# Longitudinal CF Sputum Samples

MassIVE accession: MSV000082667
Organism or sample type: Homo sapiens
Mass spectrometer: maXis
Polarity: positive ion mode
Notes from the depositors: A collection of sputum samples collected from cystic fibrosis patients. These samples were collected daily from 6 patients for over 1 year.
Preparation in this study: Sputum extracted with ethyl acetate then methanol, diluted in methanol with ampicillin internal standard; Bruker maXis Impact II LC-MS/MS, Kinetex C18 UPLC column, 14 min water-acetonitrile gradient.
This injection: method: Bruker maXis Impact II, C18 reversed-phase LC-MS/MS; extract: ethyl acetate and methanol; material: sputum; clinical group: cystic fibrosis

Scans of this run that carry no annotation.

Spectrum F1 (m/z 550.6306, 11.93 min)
195.0998 9
267.1222 9
295.2674 6
299.3455 9
308.1621 7
325.1662 7
327.1127 5
351.1766 6
361.2305 5
547.3568 9
550.6353 100

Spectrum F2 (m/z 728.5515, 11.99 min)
146.9830 12
184.0728 100
337.2744 29
338.2925 9
339.2863 30
364.3001 7
365.3063 7
392.2937 7
523.4727 10
542.4932 13
545.4425 13
546.4645 9
585.5328 10
587.5399 8
667.4783 11
668.5068 12
669.4451 17
670.4616 8

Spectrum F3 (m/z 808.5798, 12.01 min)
146.9815 59
184.0731 100
185.0800 9
601.5162 10
602.5270 11
603.5335 9
623.5003 51
624.4961 12
625.5132 70
626.5256 13
627.5482 10
747.4909 60
748.5008 25
749.5152 54
750.5172 34
751.5243 32
806.5688 94
808.5876 99

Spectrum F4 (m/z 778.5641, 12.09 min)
146.9821 94
184.0730 100
185.0761 12
389.3028 10
572.4952 7
575.5015 26
577.5128 22
597.4879 65
598.4917 29
599.4940 26
721.4833 63
722.4791 23
723.4946 38
732.4924 12
733.5097 13
774.5444 8
775.5293 15
776.5496 10

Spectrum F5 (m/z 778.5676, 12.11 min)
146.9825 100
164.0090 11
184.0734 100
385.2686 9
387.2898 10
575.5081 17
576.5085 8
577.5110 21
597.4819 74
598.4874 16
599.4977 33
639.5511 8
697.4831 8
721.4742 59
722.4796 23
723.4896 33
775.5356 15
776.5501 17

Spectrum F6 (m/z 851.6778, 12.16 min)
137.0576 6
146.9815 11
184.0729 100
359.0306 9
577.5237 7
721.4680 10
722.4870 14
723.4953 7
780.5471 10
782.5688 19
783.5629 14
784.5920 6
792.5932 10
796.5358 8
848.5227 6
848.6430 12
849.6545 9
851.6787 21

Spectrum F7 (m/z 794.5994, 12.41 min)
146.9829 9
184.0726 100
184.1022 4
195.0031 6
587.5394 5
589.5540 5
591.5752 6
611.5345 5
651.5341 4
652.5352 4
733.5111 5
734.5258 7
735.5275 30
736.5378 8
738.5433 6
792.5182 4
792.5887 9
794.6017 23

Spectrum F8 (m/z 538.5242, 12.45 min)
123.0429 3
250.2552 4
252.2694 9
256.2610 6
257.2676 3
264.2668 100
265.2752 21
279.2831 3
282.2792 36
282.3305 3
283.2817 8
299.3084 3
311.2939 13
312.2905 3
323.1876 2
426.2510 3
502.9034 3
536.6230 4

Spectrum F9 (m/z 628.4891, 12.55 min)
183.1728 5
263.1014 4
264.2753 6
266.2773 4
285.0068 4
307.1076 4
308.2739 4
356.0637 4
366.3044 4
383.3152 12
384.3387 5
411.3456 20
412.3500 8
439.3793 5
467.3987 5
522.5419 5
560.5007 100
561.5026 35

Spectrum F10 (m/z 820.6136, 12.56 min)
86.0947 6
87.0469 8
146.9831 23
184.0748 100
185.0788 9
216.9214 5
315.0916 6
327.3195 5
512.2980 9
613.5469 6
615.5659 7
638.4814 5
759.5372 17
760.5441 7
761.5609 14
763.5797 7
818.6111 8
820.6194 13

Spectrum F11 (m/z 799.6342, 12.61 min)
97.1038 3
184.0731 100
185.0803 7
195.0038 4
526.3203 3
619.4769 3
724.4974 2
736.5191 4
737.5009 5
737.5434 9
738.5461 4
755.4933 4
757.5138 3
795.5975 5
796.5441 4
796.6143 12
797.5265 7
797.6302 5

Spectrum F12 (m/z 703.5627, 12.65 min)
80.9741 3
86.0947 3
90.9768 4
107.0842 4
123.0787 3
131.0718 3
184.0728 100
184.1022 3
185.0764 9
266.2847 4
335.2184 15
337.2760 3
338.2891 3
339.2884 13
340.2873 7
587.5460 3
633.5033 11
703.5714 6
